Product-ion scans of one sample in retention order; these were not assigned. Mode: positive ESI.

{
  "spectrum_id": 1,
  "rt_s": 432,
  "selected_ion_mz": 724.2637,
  "x": [683.232,685.231,684.229,667.198,669.209,668.203,686.227,359.049,627.169,279.114,349.053,415.100,433.127,400.096,333.035,399.072,199.099,379.050,401.070,611.574,417.108,547.206,550.222,334.023,421.200,402.100,687.185,403.098,721.366,256.188,225.164,230.155,688.222,286.175,233.104,381.125],
  "relInt": [100,43,32,16,10,10,8,7,7,6,6,6,6,6,5,5,4,4,4,4,4,4,4,4,4,3,3,3,3,3,3,3,3,3,3,3]
}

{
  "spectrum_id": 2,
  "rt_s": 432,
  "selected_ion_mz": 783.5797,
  "x": [393.299,413.265,414.271,394.300,391.279,392.283,415.273,395.299,279.173,301.136,314.243,189.017,779.610,430.222,440.944,171.008,160.113,260.264,148.101,302.141,199.135],
  "relInt": [100,88,30,29,24,8,6,5,3,3,3,3,3,3,2,2,2,2,2,2,2]
}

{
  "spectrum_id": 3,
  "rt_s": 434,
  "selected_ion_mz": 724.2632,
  "x": [683.237,685.231,667.203,684.232,686.234,383.339,260.162,415.111,255.271,401.079,619.515,291.190,359.050,137.135,270.178,385.337,669.195,670.233,387.324,238.941,342.240,722.124,384.325,668.207,215.150,284.282,331.049,391.260,266.055,153.123,279.764,281.088,320.990,333.051,361.161,394.228],
  "relInt": [100,74,45,42,31,30,21,16,15,15,14,13,12,12,12,11,11,11,10,10,10,10,10,10,9,9,9,9,9,8,8,8,8,8,8,8]
}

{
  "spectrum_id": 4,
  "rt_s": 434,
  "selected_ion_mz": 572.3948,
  "x": [572.391,266.137,248.126,460.259,202.125,513.370,230.117,400.238,267.127,461.260,317.176,220.132,174.132,512.381,184.077,260.168,279.232,175.104,288.124,249.141,168.137,231.124,469.335,201.164,315.215,471.963,169.097,190.119,293.130,286.176,499.380,158.108,190.022,268.181,270.178,390.781],
  "relInt": [100,28,25,15,14,14,13,12,11,10,9,9,8,7,7,6,6,6,6,6,5,5,5,5,5,5,5,5,5,5,5,5,5,5,5,5]
}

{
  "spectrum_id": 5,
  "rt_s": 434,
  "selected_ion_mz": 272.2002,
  "x": [272.200,159.068,172.077,270.187,184.073,186.093,173.082,185.073,198.093,146.061,158.189,214.059,168.075,175.065,129.061,160.078,145.049,176.063,199.099,192.004,240.234,147.071,188.077],
  "relInt": [100,40,36,31,22,10,8,8,7,5,5,4,4,4,4,4,4,4,4,3,3,3,3]
}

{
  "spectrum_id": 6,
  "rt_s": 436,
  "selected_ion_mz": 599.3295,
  "x": [599.327,260.165,261.171,557.332,259.158,288.195,597.437,410.150,159.071,555.393,497.273,286.190,121.050,204.103,262.163,492.268],
  "relInt": [100,51,9,2,2,1,1,1,1,1,1,1,1,1,1,1]
}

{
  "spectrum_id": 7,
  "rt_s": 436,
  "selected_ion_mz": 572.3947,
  "x": [572.393,266.135,512.378,248.121,288.130,165.100,513.352,135.067,147.117,400.256,277.221,286.175,292.060,401.249,465.200,211.101,241.172,202.195,232.142,471.961,416.166,460.268,569.416,234.127,461.277,514.418,173.090,220.133,258.150,286.035,289.300,303.166],
  "relInt": [100,17,17,16,13,12,12,11,11,11,10,9,9,9,9,8,8,8,8,8,7,7,7,7,6,6,6,6,6,6,6,6]
}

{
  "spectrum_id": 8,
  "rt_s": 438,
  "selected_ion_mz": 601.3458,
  "x": [601.340,599.325,260.165,496.931,513.391,598.404,160.077,303.132,584.515],
  "relInt": [100,57,4,2,2,1,1,1,1]
}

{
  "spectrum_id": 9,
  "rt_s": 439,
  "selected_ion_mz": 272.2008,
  "x": [272.200,159.066,184.075,270.183,172.076,175.063,185.082,168.081,173.090,200.062,146.075,130.069,160.065,144.079,190.083,158.196,186.069,258.181,189.074,258.109,183.947],
  "relInt": [100,36,33,32,30,19,19,8,8,6,6,6,5,5,5,5,5,4,4,3,3]
}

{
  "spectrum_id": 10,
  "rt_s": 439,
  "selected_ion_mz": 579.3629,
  "x": [505.283,449.224,393.162,506.288,337.098,450.221,465.212,507.277,371.180,315.118,409.179,353.090,451.226,561.353,355.105,394.164,394.657,419.357,562.338,259.046,221.079,466.213,431.253,521.277,225.221,338.095,395.147,198.074,337.246,410.154,577.533,393.379,356.174,372.181,575.412,270.177],
  "relInt": [100,60,41,23,19,18,18,11,9,9,8,8,7,7,6,5,5,5,5,5,5,5,4,4,4,4,4,4,4,4,4,4,4,4,4,3]
}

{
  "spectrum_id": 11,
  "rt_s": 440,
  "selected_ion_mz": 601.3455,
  "x": [601.339,599.326,261.163,260.156,185.133,488.301,302.023,505.283,83.083,249.146,260.243,544.331,257.106,345.359,355.285,543.365,352.838,598.887,166.010,506.287,107.088,288.206,256.249,340.319,451.310,515.415,517.385,119.088,285.130,317.152,563.276,598.512],
  "relInt": [100,18,7,4,3,3,3,3,3,3,3,3,2,2,2,2,2,2,2,2,2,2,2,2,2,2,2,2,2,2,2,1]
}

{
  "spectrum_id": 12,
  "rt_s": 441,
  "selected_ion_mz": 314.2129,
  "x": [175.061,176.062,312.328,184.073,174.059,159.071,146.062,186.123,312.199,202.083,93.056,172.078,230.106,188.082,162.049,189.086,256.259,160.037,177.062,296.192,132.032,200.071,226.092],
  "relInt": [100,57,44,34,33,32,30,27,25,24,21,21,21,19,18,18,17,15,15,15,13,13,12]
}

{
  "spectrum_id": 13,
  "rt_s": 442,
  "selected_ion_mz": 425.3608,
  "x": [425.357,423.340,261.169,381.323,147.109,385.304,214.149,226.044,188.066,167.137,336.274,363.306,422.384],
  "relInt": [100,13,6,5,4,4,4,4,4,4,4,4,3]
}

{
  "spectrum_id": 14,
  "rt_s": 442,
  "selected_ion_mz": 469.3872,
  "x": [469.382,172.114,431.322,173.123,277.199,429.316,286.034,265.202,430.312,83.077,259.215,271.267,130.156,116.051,128.142,149.134,165.181,143.086,148.108,314.206,427.290,175.150,234.038,300.010,426.342,95.084,379.334,403.134,467.350,466.455],
  "relInt": [100,19,5,4,3,3,3,3,3,3,3,3,3,2,2,2,2,2,2,2,2,2,2,2,2,2,1,1,1,1]
}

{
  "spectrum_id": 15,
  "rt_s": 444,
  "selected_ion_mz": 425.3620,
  "x": [423.325,425.360,407.294,408.322,150.132,338.300,393.269,423.815,391.256,370.731,202.141,395.315,366.253,422.325,409.301,123.121,349.262,210.129,260.161,389.306,422.443,365.229,408.708],
  "relInt": [100,93,11,6,4,4,4,4,3,3,3,3,3,3,3,2,2,2,2,2,2,2,2]
}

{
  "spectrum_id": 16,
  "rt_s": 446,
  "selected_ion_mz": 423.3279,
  "x": [423.324,407.284,421.346,391.262,351.259,393.286,361.211,366.241,408.286,321.140,385.142,149.033,135.119,367.266,279.113,336.205,375.261,397.842,410.282,421.474,420.316],
  "relInt": [100,9,5,5,4,3,3,3,3,3,2,2,2,2,2,2,2,2,2,2,2]
}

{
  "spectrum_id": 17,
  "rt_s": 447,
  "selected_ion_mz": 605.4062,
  "x": [605.401,225.074,545.375,179.069,546.378,207.053,449.213,161.055,433.257,602.456,505.286,69.067,197.081,321.135,603.430,187.098,332.196,189.047,199.080,495.275,286.175,212.093,109.062,163.148,240.964,493.266,529.576,208.065,281.140,579.410,299.145,394.163,564.441,420.206,490.345,381.149],
  "relInt": [100,19,18,13,13,12,10,10,9,9,9,8,8,8,8,7,7,7,7,7,7,6,6,6,6,6,6,6,6,6,5,5,5,5,5,5]
}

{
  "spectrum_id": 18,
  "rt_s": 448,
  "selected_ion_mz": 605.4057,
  "x": [225.072,433.250,602.443,449.221,179.068,603.428,207.071,545.368,197.078,243.084,509.812,490.305,576.372,506.371,175.140,379.196,227.084,299.115,300.146,434.246,494.278,161.054,378.191,493.254,506.285,551.309,226.071,162.058,281.134,329.099,344.114,313.234,303.125,383.153,393.169,394.148],
  "relInt": [100,63,53,46,43,38,36,32,28,26,24,23,21,20,18,18,17,17,17,17,17,17,17,17,17,16,16,15,15,14,14,14,13,13,13,13]
}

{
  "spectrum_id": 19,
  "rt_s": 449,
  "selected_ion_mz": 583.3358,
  "x": [498.274,539.312,225.085,497.260,329.180,540.325,264.112,468.419,169.078,193.134,293.235,442.212,515.252,343.251,150.123,458.307,581.433,375.197,164.150,230.114,470.159,580.519],
  "relInt": [100,77,54,53,42,38,35,33,30,30,30,30,30,29,28,28,28,25,24,24,24,19]
}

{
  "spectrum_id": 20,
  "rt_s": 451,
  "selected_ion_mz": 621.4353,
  "x": [619.372,393.150,327.261,213.151,399.112,226.120,450.211,156.987,515.354,573.339,495.276,100.082,283.259,447.308,496.343,322.142,497.298,583.326,449.219],
  "relInt": [100,60,48,43,41,39,39,38,37,35,34,32,32,29,29,26,26,26,24]
}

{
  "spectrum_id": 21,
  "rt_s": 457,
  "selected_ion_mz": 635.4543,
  "x": [635.448,509.306,633.428,421.304,161.087,122.097,364.267,242.937,595.927,341.267,169.121,428.214,186.088,123.107,284.259,537.394,394.353,409.353,510.319],
  "relInt": [100,12,6,4,4,4,3,3,3,3,3,3,3,3,3,3,2,2,2]
}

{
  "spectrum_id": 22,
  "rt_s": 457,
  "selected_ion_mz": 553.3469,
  "x": [550.630,551.629,298.346,497.270,299.350,498.278,181.071,272.150,302.190,260.171,109.102,314.183,332.336,441.193,288.148,481.354,551.232,313.191,348.184,510.391,218.122,223.131,551.361],
  "relInt": [100,93,27,16,12,10,9,8,8,7,7,7,7,6,6,6,6,6,5,5,5,5,4]
}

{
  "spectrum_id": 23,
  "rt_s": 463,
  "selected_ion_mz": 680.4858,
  "x": [551.328,495.264,607.391,552.328,439.201,608.387,663.442,496.257,383.139,440.201,664.440,554.339,384.133,497.253,677.408,573.364,161.135,363.160,678.388,286.206,495.126,504.188,609.430,441.216],
  "relInt": [100,84,72,38,35,30,23,19,18,16,14,13,12,12,10,10,9,9,9,9,8,7,7,5]
}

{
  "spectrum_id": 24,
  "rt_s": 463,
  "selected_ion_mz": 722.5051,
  "x": [685.432,495.260,439.202,551.325,607.382,663.453,608.386,552.325,496.259,440.200,383.141,664.455,384.141,206.102,553.323,497.264,363.172,715.506,328.084,722.513,610.390,686.440,678.504,664.235,686.197,685.090],
  "relInt": [100,59,47,42,39,32,19,18,17,15,12,12,11,8,8,8,8,7,6,6,6,5,5,5,4,3]
}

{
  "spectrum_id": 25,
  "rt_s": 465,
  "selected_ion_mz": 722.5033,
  "x": [685.432,607.390,495.263,551.324,552.323,383.141,663.453,439.195,440.205,327.081,496.266,608.380,553.330,307.118,658.613,675.437,703.448,664.476,673.451,363.185,686.410,169.195,383.255,481.339,495.859,687.056,681.657],
  "relInt": [100,61,57,44,28,24,19,18,15,14,13,10,7,7,6,5,5,5,5,4,4,4,4,4,3,3,3]
}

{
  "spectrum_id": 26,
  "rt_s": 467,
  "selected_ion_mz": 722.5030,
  "x": [685.432,607.389,495.263,551.326,439.204,383.141,608.397,552.335,496.269,663.453,553.290,593.735,686.432,313.180,363.232,384.142,440.203,665.457,720.495,609.384],
  "relInt": [100,93,63,61,50,35,14,12,12,11,11,9,8,7,7,6,5,5,5,5]
}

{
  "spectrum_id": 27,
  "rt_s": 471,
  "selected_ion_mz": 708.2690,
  "x": [667.237,669.235,668.243,607.389,495.272,663.446,551.322,439.205,653.213,671.216,383.085,670.228,651.213,433.124,664.456,652.211,608.391,463.049,335.053,415.094,496.278,399.072,299.029,317.043,385.078,440.205,595.130,333.043,533.222,461.052,477.162,611.171,300.199,315.033,672.213,319.040],
  "relInt": [100,71,42,31,26,18,18,17,14,14,12,11,11,11,10,8,8,8,8,8,8,7,7,7,7,7,7,7,7,6,6,6,5,5,5,5]
}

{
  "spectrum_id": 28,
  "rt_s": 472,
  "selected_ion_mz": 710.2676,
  "x": [667.240,669.233,668.240,670.237,495.261,551.325,439.201,651.204,552.333,433.118,607.395,383.090,299.026,608.390,685.246,653.199,333.042,440.202,664.462,671.229,317.031,652.212,496.268,611.173,343.042,417.107,335.056,663.456,609.398,686.250,404.997,477.169,619.006,687.234,463.066,211.046],
  "relInt": [100,69,39,28,19,18,18,17,15,14,14,13,12,10,8,8,7,7,7,7,6,6,6,5,5,5,4,4,4,4,4,4,4,4,4,4]
}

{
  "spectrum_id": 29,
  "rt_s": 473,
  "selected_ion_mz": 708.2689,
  "x": [667.237,668.247,607.398,669.240,495.266,651.203,551.330,670.233,652.215,686.243,333.044,335.056,439.205,317.036,663.441,299.028,608.392,496.270,685.244,417.118,401.073,664.468,552.326,316.075,445.055,653.229,404.418,435.115,612.190,461.071,595.135,433.121,419.319,478.172,301.023,343.046],
  "relInt": [100,34,30,30,20,17,14,13,13,11,10,9,9,9,9,9,8,8,8,7,7,7,6,5,5,5,5,5,5,5,5,5,5,5,4,4]
}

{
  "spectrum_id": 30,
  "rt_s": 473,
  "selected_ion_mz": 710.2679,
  "x": [667.240,669.232,495.269,668.248,607.391,551.326,651.206,439.199,608.399,299.025,663.459,670.236,383.092,653.208,440.199,671.232,335.064,685.249,496.254,664.466,385.072,497.282,598.141,552.327,595.140,334.036,434.132,652.199,463.073,299.121,316.979,401.106,462.086,257.854,317.049,369.066],
  "relInt": [100,72,66,29,25,19,17,17,15,15,14,13,12,11,11,10,9,9,9,8,7,7,7,7,7,7,6,6,6,6,6,6,6,6,5,5]
}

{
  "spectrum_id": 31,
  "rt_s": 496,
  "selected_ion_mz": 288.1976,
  "x": [288.195,186.050,175.060,286.178,146.059,159.064,174.052,214.083,160.068,272.201,188.066,130.068,158.067,119.101,147.067],
  "relInt": [100,72,44,38,20,13,12,10,9,6,6,6,5,5,4]
}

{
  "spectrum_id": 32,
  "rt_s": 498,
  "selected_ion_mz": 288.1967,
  "x": [286.174,175.058,186.048,147.062,202.079,174.045,284.267,162.058,172.100,187.048,146.051,188.063,158.066,176.064,203.082,189.072],
  "relInt": [100,98,76,26,25,20,19,17,15,15,15,15,14,13,13,12]
}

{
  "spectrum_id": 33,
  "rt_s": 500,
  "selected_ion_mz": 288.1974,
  "x": [175.062,286.181,186.057,188.066,200.075,159.065,147.062,286.303,162.058,198.090,174.054,202.079,268.220,265.035,158.059,170.058,235.894,187.090,189.087,146.059,156.086,175.191,214.083],
  "relInt": [100,89,76,43,28,21,21,20,19,19,19,19,17,17,16,16,16,14,14,11,11,11,11]
}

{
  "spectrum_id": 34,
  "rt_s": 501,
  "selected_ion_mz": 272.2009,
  "x": [159.065,270.184,175.057,184.067,198.127,185.087,168.077,241.151,161.110,172.075,173.089,160.069],
  "relInt": [100,68,47,38,38,32,31,31,28,28,28,24]
}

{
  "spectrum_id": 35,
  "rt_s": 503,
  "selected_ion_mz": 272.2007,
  "x": [272.202,270.187,159.067,184.077,160.075,183.098,214.113,175.063,146.061,174.081,215.108,172.091,188.074],
  "relInt": [100,32,22,14,10,9,9,9,8,8,8,7,6]
}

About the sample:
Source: Pseudomonas aeruginosa
Acquired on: microTOF LC
Preparation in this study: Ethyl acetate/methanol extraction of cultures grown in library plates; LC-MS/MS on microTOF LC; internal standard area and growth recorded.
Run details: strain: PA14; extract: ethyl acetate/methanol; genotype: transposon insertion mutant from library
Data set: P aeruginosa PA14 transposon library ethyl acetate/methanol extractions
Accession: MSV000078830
